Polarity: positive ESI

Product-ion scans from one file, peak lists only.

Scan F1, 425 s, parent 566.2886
• 62.9214 | 4
• 63.0333 | 100
• 141.8292 | 5
• 449.2684 | 3
• 479.2436 | 11
• 493.2583 | 3
• 494.2658 | 8
• 507.2746 | 30
• 508.2829 | 59
• 538.2566 | 12
• 549.2859 | 9
• 551.2646 | 5
• 552.2736 | 12
• 566.2888 | 81

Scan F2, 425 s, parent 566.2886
• 63.0333 | 76
• 479.2436 | 9
• 507.2745 | 31
• 508.2825 | 47
• 538.2558 | 10
• 552.2728 | 11
• 566.2881 | 100

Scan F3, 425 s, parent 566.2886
• 62.9214 | 4
• 63.0334 | 100
• 141.8293 | 5
• 449.2700 | 3
• 479.2437 | 9
• 493.2563 | 4
• 494.2663 | 8
• 507.2744 | 29
• 508.2827 | 58
• 538.2560 | 11
• 549.2858 | 8
• 551.2635 | 5
• 552.2733 | 12
• 566.2886 | 78

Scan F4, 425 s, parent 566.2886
• 63.0334 | 100
• 479.2436 | 12
• 494.2670 | 9
• 507.2747 | 33
• 508.2829 | 64
• 538.2565 | 12
• 549.2862 | 8
• 552.2735 | 14
• 566.2885 | 92

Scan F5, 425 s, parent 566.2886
• 63.0333 | 93
• 479.2439 | 11
• 494.2668 | 9
• 507.2746 | 36
• 508.2829 | 62
• 538.2565 | 12
• 549.2872 | 7
• 551.2660 | 6
• 552.2735 | 13
• 566.2887 | 100

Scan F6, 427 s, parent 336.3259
• 319.2997 | 42
• 336.3264 | 100

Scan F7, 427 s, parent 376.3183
• 376.3186 | 100

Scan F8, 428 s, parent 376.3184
• 110.0199 | 3
• 202.0777 | 100
• 203.0808 | 13
• 280.2634 | 2
• 284.1518 | 27
• 285.1550 | 2
• 336.3259 | 6

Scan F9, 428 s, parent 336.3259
• 336.3259 | 100

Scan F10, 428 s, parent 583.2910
• 64.8106 | 5
• 583.2916 | 100

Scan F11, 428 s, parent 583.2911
• 495.2381 | 16
• 583.2911 | 100

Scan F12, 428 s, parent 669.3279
• 211.1229 | 6
• 467.2436 | 12
• 495.2354 | 10
• 523.2704 | 8
• 554.2513 | 7
• 583.2913 | 100
• 584.2943 | 8
• 609.3050 | 6
• 625.3019 | 75
• 669.3278 | 42

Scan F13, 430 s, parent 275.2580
• 275.2580 | 100

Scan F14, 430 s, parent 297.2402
• 297.2404 | 100

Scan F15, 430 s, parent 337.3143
• 336.3108 | 100
• 337.3143 | 19

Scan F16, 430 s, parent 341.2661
• 341.2661 | 100

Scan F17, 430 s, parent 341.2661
• 341.2664 | 100

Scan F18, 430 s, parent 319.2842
• 319.2843 | 100

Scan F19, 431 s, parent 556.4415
• 556.4415 | 100

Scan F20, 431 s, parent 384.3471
• 352.3212 | 100

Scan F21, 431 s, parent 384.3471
• 363.3104 | 33
• 364.3139 | 8
• 380.3369 | 100
• 381.3404 | 22
• 382.3433 | 3
• 384.3471 | 20

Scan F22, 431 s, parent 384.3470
• 335.2946 | 100

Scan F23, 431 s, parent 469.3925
• 468.3892 | 100
• 469.3926 | 29

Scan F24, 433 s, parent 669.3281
• 583.2911 | 93
• 625.3015 | 35
• 669.3276 | 100

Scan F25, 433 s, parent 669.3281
• 511.2702 | 17
• 565.2809 | 26
• 583.2913 | 71
• 625.3021 | 29
• 669.3275 | 100

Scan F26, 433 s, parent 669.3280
• 583.2911 | 100
• 625.3016 | 76
• 669.3268 | 44

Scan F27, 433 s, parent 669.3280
• 511.2705 | 40
• 565.2808 | 51
• 583.2913 | 100
• 625.3016 | 76
• 669.3274 | 50

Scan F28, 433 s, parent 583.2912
• 583.2913 | 100

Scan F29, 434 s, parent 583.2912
• 583.2913 | 100

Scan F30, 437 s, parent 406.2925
• 81.0447 | 3
• 110.0199 | 5
• 111.0201 | 3
• 202.0777 | 100
• 203.0808 | 13
• 283.1440 | 6
• 284.1521 | 5
• 352.3209 | 21
• 353.3243 | 5
• 366.3000 | 6
• 374.3027 | 14
• 375.3061 | 3
• 384.3107 | 3
• 406.2925 | 7

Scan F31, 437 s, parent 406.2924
• 406.2927 | 100

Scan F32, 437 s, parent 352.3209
• 352.3212 | 100

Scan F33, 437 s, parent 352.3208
• 335.2945 | 100

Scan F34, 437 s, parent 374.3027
• 374.3031 | 100

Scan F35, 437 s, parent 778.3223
• 778.3224 | 100

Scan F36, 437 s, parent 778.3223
• 419.2227 | 5
• 433.2384 | 5
• 448.2618 | 4
• 492.2523 | 6
• 507.2750 | 15
• 551.2656 | 12
• 565.2810 | 6
• 690.2700 | 5
• 778.3228 | 100

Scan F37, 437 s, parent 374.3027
• 374.3035 | 100

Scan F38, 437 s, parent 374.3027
• 374.3056 | 100

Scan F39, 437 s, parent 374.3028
• 374.3031 | 100

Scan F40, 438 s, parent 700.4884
• 700.4885 | 100

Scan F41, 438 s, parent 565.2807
• 62.8094 | 5
• 506.2673 | 4
• 565.2811 | 100

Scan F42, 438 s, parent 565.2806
• 565.2806 | 100

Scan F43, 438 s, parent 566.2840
• 62.9208 | 5
• 63.0332 | 2
• 507.2707 | 4
• 566.2839 | 100

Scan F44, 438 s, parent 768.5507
• 85.3954 | 5
• 768.5515 | 100

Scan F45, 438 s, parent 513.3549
• 513.3549 | 100

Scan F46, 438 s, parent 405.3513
• 405.3513 | 100

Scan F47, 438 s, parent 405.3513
• 405.3516 | 100

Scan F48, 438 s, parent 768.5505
• 754.5350 | 63
• 755.5369 | 26
• 768.5505 | 100

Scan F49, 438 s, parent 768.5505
• 768.5510 | 100

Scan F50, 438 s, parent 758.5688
• 758.5688 | 100

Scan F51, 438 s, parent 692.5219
• 170.0577 | 10
• 184.0734 | 42
• 523.4720 | 41
• 551.5027 | 13
• 692.5273 | 100

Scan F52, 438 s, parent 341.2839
• 341.2845 | 100

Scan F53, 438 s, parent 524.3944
• 506.3836 | 100

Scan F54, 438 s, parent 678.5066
• 678.5066 | 100

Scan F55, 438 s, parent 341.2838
• 341.2837 | 100

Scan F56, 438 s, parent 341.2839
• 341.2843 | 100

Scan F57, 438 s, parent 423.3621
• 423.3627 | 100

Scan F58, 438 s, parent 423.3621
• 423.3623 | 100

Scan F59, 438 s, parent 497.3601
• 479.3488 | 10
• 497.3600 | 100

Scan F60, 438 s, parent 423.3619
• 423.3618 | 100

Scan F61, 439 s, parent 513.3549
• 513.3540 | 100

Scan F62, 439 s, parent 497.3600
• 497.3600 | 100

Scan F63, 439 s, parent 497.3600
• 497.3599 | 100

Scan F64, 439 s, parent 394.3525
• 394.3525 | 100

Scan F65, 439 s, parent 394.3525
• 377.3292 | 100

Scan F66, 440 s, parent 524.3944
• 524.3944 | 100

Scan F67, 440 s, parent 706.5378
• 184.0735 | 100
• 706.5389 | 68

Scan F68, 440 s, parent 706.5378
• 184.0734 | 100
• 706.5383 | 74

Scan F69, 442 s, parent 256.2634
• 256.2634 | 100

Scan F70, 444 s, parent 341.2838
• 341.2838 | 100

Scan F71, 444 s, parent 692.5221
• 551.5031 | 100

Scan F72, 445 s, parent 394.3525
• 394.3525 | 100

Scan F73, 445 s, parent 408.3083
• 408.3084 | 100

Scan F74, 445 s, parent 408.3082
• 348.2869 | 3
• 408.3083 | 100

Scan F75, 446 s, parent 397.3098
• 397.3098 | 100

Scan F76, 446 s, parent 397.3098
• 81.0699 | 38
• 107.0855 | 36
• 397.3138 | 100

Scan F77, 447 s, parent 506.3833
• 506.3812 | 100

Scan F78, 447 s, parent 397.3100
• 397.3116 | 100

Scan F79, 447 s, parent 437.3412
• 437.3413 | 100

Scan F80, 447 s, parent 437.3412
• 437.3042 | 100

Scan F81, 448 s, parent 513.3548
• 513.3549 | 100

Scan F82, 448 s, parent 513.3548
• 513.3549 | 100

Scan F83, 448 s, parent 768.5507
• 768.5511 | 100

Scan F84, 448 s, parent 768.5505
• 754.5353 | 49
• 755.5378 | 21
• 768.5508 | 100

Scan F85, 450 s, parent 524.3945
• 524.4776 | 100

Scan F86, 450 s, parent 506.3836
• 506.3837 | 100

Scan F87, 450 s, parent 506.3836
• 107.0856 | 100

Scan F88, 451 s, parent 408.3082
• 408.3085 | 100

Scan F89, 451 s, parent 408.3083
• 408.3086 | 100

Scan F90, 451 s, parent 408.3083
• 348.2877 | 4
• 408.3085 | 100

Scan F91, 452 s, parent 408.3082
• 348.2874 | 7
• 408.3083 | 100
